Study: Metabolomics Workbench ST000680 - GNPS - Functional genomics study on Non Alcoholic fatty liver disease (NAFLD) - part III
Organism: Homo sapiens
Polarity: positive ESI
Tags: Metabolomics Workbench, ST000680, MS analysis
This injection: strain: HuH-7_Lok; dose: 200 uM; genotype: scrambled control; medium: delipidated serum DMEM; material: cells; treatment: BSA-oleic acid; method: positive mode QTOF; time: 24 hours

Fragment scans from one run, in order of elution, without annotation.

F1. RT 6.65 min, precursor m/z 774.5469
774.5518 | 100 / 633.5245 | 7 / 508.2788 | 2 / 390.2768 | 11 / 385.2723 | 21 / 292.2978 | 1 / 198.0863 | 1 / 185.0778 | 1 / 184.0721 | 4

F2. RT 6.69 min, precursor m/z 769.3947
761.5852 | 11 / 760.5847 | 30 / 628.5378 | 100 / 627.5310 | 11 / 184.0730 | 5

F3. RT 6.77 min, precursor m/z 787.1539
785.0858 | 4 / 784.0851 | 4 / 603.5291 | 1 / 522.3540 | 3 / 504.3429 | 2 / 185.0752 | 14 / 184.0729 | 100 / 166.0629 | 2 / 125.0005 | 9 / 86.0983 | 4

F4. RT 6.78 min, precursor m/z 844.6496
844.6528 | 19 / 786.5984 | 100 / 184.0735 | 11

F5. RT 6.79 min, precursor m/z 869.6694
869.6616 | 13 / 811.6031 | 29 / 810.6031 | 2 / 786.5958 | 100 / 184.0734 | 11

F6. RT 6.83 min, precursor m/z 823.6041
823.6046 | 100 / 813.6136 | 1 / 809.5847 | 1 / 787.6122 | 1 / 682.5670 | 2 / 680.5661 | 1 / 654.5857 | 1 / 654.5448 | 1 / 654.5337 | 1 / 628.5311 | 1 / 626.5423 | 1 / 604.5511 | 2 / 196.0769 | 1 / 185.0749 | 2 / 184.0729 | 12

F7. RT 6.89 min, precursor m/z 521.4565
521.4548 | 100 / 503.5070 | 3 / 491.4913 | 1 / 285.2363 | 1 / 283.2847 | 1 / 282.2782 | 1 / 265.2711 | 13 / 264.2690 | 10 / 253.2786 | 1 / 252.2633 | 1 / 237.2418 | 1 / 237.2225 | 1 / 236.2343 | 1 / 183.1716 | 1 / 149.1328 | 1 / 121.1028 | 1 / 83.0906 | 1

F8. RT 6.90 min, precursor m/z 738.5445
738.5370 | 100 / 720.5590 | 1 / 597.5215 | 12 / 486.3088 | 1 / 484.2776 | 3 / 472.2850 | 1 / 390.2786 | 5 / 378.2738 | 13 / 376.2630 | 2 / 374.2354 | 1 / 363.2834 | 4 / 361.2715 | 16 / 349.2733 | 6 / 305.2904 | 1 / 293.2825 | 1 / 280.3257 | 1 / 280.3016 | 2 / 269.2340 | 1 / 203.1800 | 2 / 175.1517 | 1 / 93.0716 | 1

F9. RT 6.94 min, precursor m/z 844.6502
844.6454 | 26 / 786.5988 | 100 / 703.5618 | 5 / 184.0730 | 11

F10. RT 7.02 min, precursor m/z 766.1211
764.0964 | 1 / 749.4914 | 1 / 723.4969 | 12 / 627.5607 | 1 / 627.5363 | 1 / 625.5171 | 100 / 623.5282 | 1 / 604.5364 | 2 / 603.5345 | 6 / 579.5415 | 1 / 577.5093 | 1 / 361.2701 | 2 / 341.3050 | 3 / 339.2877 | 5 / 185.0744 | 2 / 184.0730 | 3 / 164.0065 | 3 / 120.9661 | 1

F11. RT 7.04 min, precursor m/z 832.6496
829.9025 | 1 / 774.5977 | 100 / 773.4904 | 1 / 745.5532 | 3 / 691.5659 | 28 / 649.5137 | 3 / 647.5906 | 2 / 604.5423 | 3 / 405.3338 | 2 / 184.0723 | 18

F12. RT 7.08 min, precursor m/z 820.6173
820.6074 | 76 / 762.5977 | 100 / 679.5626 | 52 / 393.3401 | 1 / 339.2911 | 1 / 184.0725 | 15

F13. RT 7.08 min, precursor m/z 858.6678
800.6159 | 100 / 799.5251 | 10 / 771.5695 | 5 / 770.5772 | 2 / 675.5311 | 9 / 653.5468 | 1 / 630.5529 | 5 / 184.0730 | 12

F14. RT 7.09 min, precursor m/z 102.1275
102.1295 | 71 / 60.0843 | 10 / 60.0481 | 100 / 58.0679 | 1 / 57.0753 | 1 / 53.0060 | 2

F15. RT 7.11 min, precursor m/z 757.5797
616.5364 | 100 / 615.5286 | 9 / 342.3098 | 4 / 341.3040 | 5 / 327.2905 | 1

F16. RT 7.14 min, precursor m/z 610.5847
593.5319 | 2 / 593.5010 | 19 / 575.4952 | 100 / 574.4910 | 2 / 574.4720 | 1 / 573.4827 | 4 / 367.3109 | 2 / 365.3092 | 2 / 341.3123 | 1 / 341.2915 | 5 / 340.2956 | 11 / 339.2780 | 29 / 338.2755 | 30 / 337.2815 | 11 / 337.2617 | 5 / 313.2663 | 30 / 312.2597 | 37 / 311.2535 | 25 / 310.2448 | 8 / 309.2514 | 3 / 263.2374 | 2 / 238.2269 | 2 / 219.2096 | 1 / 163.1559 | 1 / 149.1279 | 2 / 138.1297 | 2 / 136.1175 | 2 / 135.1157 | 3 / 83.0894 | 2 / 69.0734 | 1 / 59.0624 | 2

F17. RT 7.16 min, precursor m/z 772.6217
754.6171 | 1 / 631.5552 | 100 / 630.5493 | 16 / 629.5437 | 11 / 184.0725 | 10

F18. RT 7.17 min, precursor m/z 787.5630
769.6481 | 3 / 186.0773 | 6 / 185.0759 | 23 / 184.0732 | 100 / 124.9997 | 2

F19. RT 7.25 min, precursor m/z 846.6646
846.6611 | 24 / 788.6154 | 100 / 705.5786 | 11 / 184.0729 | 10

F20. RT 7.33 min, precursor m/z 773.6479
632.5598 | 100 / 631.5564 | 20 / 630.5517 | 21 / 629.5483 | 2 / 344.3145 | 2 / 343.3100 | 4 / 342.3076 | 5 / 341.3032 | 3 / 184.0727 | 12

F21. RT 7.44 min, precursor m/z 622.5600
605.5117 | 19 / 604.5959 | 1 / 587.5008 | 100 / 365.3071 | 2 / 363.2896 | 2 / 353.3044 | 1 / 351.2894 | 14 / 339.2882 | 21 / 337.2751 | 18 / 327.2858 | 1 / 325.2713 | 26 / 323.2588 | 11 / 313.2695 | 1 / 311.2598 | 17 / 299.2573 | 3 / 297.2451 | 2 / 277.2515 | 1 / 263.2316 | 1 / 245.2241 | 1 / 135.1146 | 1

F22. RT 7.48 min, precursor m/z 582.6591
565.5826 | 1 / 565.5160 | 6 / 565.4800 | 9 / 564.5685 | 7 / 564.5484 | 7 / 564.5230 | 2 / 564.4889 | 2 / 549.5143 | 2 / 549.4681 | 3 / 547.5310 | 2 / 547.4715 | 72 / 519.4816 | 3 / 519.4537 | 2 / 463.3858 | 4 / 339.2920 | 12 / 326.2978 | 2 / 313.2728 | 100 / 311.2587 | 10 / 311.2435 | 2 / 310.3090 | 1 / 309.2412 | 17 / 285.2455 | 2 / 283.2237 | 2 / 257.2515 | 2 / 239.2400 | 4 / 237.2217 | 3 / 235.2049 | 1 / 211.1059 | 1 / 211.0905 | 1 / 135.1207 | 1 / 121.1018 | 1 / 109.0960 | 1 / 95.0854 | 2 / 59.0615 | 2

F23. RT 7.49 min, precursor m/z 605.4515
605.4527 | 100 / 603.4039 | 2 / 587.5061 | 9 / 549.2458 | 12 / 493.1959 | 8 / 437.1337 | 3 / 399.1425 | 3 / 361.0972 | 5 / 353.1903 | 3 / 343.0853 | 8 / 335.1776 | 47 / 297.1267 | 10 / 281.1278 | 4 / 279.1141 | 69 / 271.2066 | 25 / 243.1791 | 5 / 241.0603 | 7 / 225.0683 | 3 / 223.0520 | 20 / 215.1427 | 9 / 213.1652 | 5 / 205.0446 | 4 / 159.0822 | 4 / 147.1182 | 3

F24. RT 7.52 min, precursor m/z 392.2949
280.1608 | 5 / 279.1588 | 3 / 262.1560 | 1 / 168.0370 | 6 / 167.0330 | 12 / 150.0263 | 49 / 149.0226 | 100 / 121.0311 | 3 / 114.1369 | 1 / 113.1317 | 2 / 71.0866 | 2 / 57.0734 | 1

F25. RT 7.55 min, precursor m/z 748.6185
748.6126 | 100 / 607.5547 | 29 / 606.5524 | 4 / 605.5455 | 3 / 184.0723 | 21

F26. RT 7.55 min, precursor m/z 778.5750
778.5684 | 100 / 776.0936 | 1 / 761.5864 | 1 / 743.6385 | 1 / 743.6040 | 2 / 735.5442 | 1 / 720.5759 | 1 / 719.4454 | 1 / 665.4301 | 1 / 637.5674 | 2 / 637.5394 | 2 / 631.5662 | 1 / 599.5436 | 3 / 598.5696 | 2 / 593.5550 | 1 / 581.5398 | 10 / 580.5496 | 3 / 579.5534 | 1 / 510.2990 | 1 / 420.3251 | 2 / 392.2866 | 3 / 387.2928 | 7 / 361.2781 | 1 / 359.2567 | 3 / 343.3121 | 1 / 342.3057 | 3 / 341.3059 | 2 / 315.2805 | 1 / 314.2744 | 2 / 313.2751 | 2 / 304.2647 | 6 / 222.1832 | 2 / 186.0752 | 1 / 185.0764 | 1 / 184.0715 | 6 / 116.1437 | 2

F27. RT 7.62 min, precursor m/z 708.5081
708.5106 | 100 / 706.2460 | 1 / 663.4498 | 44 / 607.3914 | 24 / 567.5865 | 1 / 567.5587 | 5 / 565.5516 | 1 / 551.3279 | 13 / 495.2905 | 2 / 495.2619 | 11 / 439.2060 | 3 / 385.2691 | 1 / 383.1345 | 1

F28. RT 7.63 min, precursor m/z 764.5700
764.5723 | 100 / 663.4536 | 27 / 623.5084 | 1 / 607.3875 | 7 / 579.5239 | 2 / 551.3247 | 5 / 495.2599 | 3 / 439.2014 | 1 / 185.0737 | 1 / 184.0723 | 3 / 102.1281 | 10 / 101.1094 | 1

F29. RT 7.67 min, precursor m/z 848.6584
848.6520 | 100 / 835.6792 | 1 / 790.6307 | 77 / 789.6213 | 1 / 776.5820 | 1 / 707.5983 | 20 / 421.3615 | 1 / 184.0738 | 13

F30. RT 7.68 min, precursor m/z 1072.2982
1072.3126 | 100 / 1037.2986 | 12 / 1037.2603 | 2 / 1037.2324 | 1 / 1037.2034 | 4 / 792.5623 | 1 / 665.4661 | 10 / 665.4323 | 2 / 664.4478 | 8 / 663.4477 | 3 / 519.1349 | 5 / 503.1390 | 1 / 503.1146 | 10 / 445.1468 | 1 / 445.1170 | 16 / 429.0869 | 16 / 371.1089 | 12 / 371.0898 | 2 / 355.0954 | 2 / 355.0717 | 23 / 341.0176 | 13 / 324.9736 | 1 / 281.0683 | 1 / 281.0498 | 6 / 266.9998 | 1 / 265.0178 | 1 / 223.0634 | 3 / 207.0245 | 1
